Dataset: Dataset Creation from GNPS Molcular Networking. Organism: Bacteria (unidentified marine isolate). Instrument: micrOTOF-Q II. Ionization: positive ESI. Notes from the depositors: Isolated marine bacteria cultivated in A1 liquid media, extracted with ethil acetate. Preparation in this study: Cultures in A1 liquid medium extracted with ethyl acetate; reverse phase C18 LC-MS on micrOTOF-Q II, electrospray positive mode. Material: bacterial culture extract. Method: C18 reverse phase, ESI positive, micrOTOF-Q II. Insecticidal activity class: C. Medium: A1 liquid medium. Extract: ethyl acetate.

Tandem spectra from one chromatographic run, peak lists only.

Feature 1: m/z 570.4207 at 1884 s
101.0564 100
371.2285 12
305.2474 10
102.0596 10
567.6223 9
568.3821 8
568.6041 7
309.2278 7
397.2802 5
553.4196 5
117.0960 4
466.3438 4
133.0844 4
327.1958 4

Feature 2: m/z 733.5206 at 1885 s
733.5176 100
725.5051 33
725.0048 33
133.0834 20
726.0064 16
313.3071 14
309.1927 14
363.7937 13
612.8760 12
357.3310 10
731.5129 10
341.7705 10
353.2232 9
342.2719 8

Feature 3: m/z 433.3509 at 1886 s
283.2687 100
365.3043 51
277.2120 44
415.2579 23
347.2957 21
297.2755 19
366.2890 15
431.3208 15
416.2709 15
284.2555 13
278.2274 13
397.2928 13
295.2228 12
110.0991 12

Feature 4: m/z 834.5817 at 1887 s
117.0875 100
397.2779 100
133.0803 89
720.4786 88
531.3981 68
337.2180 67
827.5959 67
283.2906 62
270.7068 60
283.1826 60
353.2332 60
425.2937 60
585.3581 58
139.1453 57

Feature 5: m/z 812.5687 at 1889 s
133.0856 100
339.3190 97
805.0468 91
733.5172 88
421.3234 62
804.5616 61
376.7798 57
309.2077 55
734.0262 53
117.0880 51
807.5014 51
797.5692 47
807.0276 47
806.5126 46

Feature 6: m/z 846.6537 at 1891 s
846.6584 100
348.2753 20
291.2186 19
473.0835 19
133.0819 18
327.7831 17
290.2368 17
831.6603 16
344.7602 16
347.2817 14
521.8652 14
302.7155 13
328.7373 13
416.7730 13

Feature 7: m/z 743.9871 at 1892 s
309.2763 100
741.5643 72
310.2779 71
531.3387 64
727.5598 54
740.5453 51
133.0818 39
395.3509 39
314.7359 34
724.5184 31
328.1670 29
725.5453 29
284.1483 26
482.3542 26

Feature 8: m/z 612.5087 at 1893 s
310.2876 100
309.2775 97
287.2562 97
311.2809 71
595.4661 58
415.2450 48
609.4723 35
596.4936 34
345.2939 33
355.0724 29
297.2763 26
301.2736 25
610.4828 24
592.4617 23

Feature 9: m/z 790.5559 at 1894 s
790.5589 100
605.5609 49
339.3182 34
383.3477 27
339.7175 26
782.5429 25
782.0417 24
332.7757 22
783.0253 21
326.2064 20
317.6963 19
399.3874 18
117.0918 17
274.1812 17

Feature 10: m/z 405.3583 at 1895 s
283.2576 100
299.2575 30
403.2436 21
109.1005 20
96.0397 17
301.0795 15
306.0461 15
367.3039 15
387.3396 15
289.1051 14
271.2513 14
114.1296 14
284.3272 14
363.2709 14

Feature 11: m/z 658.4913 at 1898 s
407.2929 100
291.2196 94
639.4949 92
349.2594 89
459.2748 66
387.1943 65
656.5059 59
625.4258 54
465.3503 54
469.3607 49
350.2585 42
643.4824 40
292.2091 39
117.0889 35

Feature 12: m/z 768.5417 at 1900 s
768.5383 100
339.3300 36
760.0193 29
766.5480 22
760.5279 22
761.0219 20
377.2932 20
133.0863 19
295.6906 16
117.0879 13
383.3629 13
95.0757 12
371.2247 12
689.4974 11
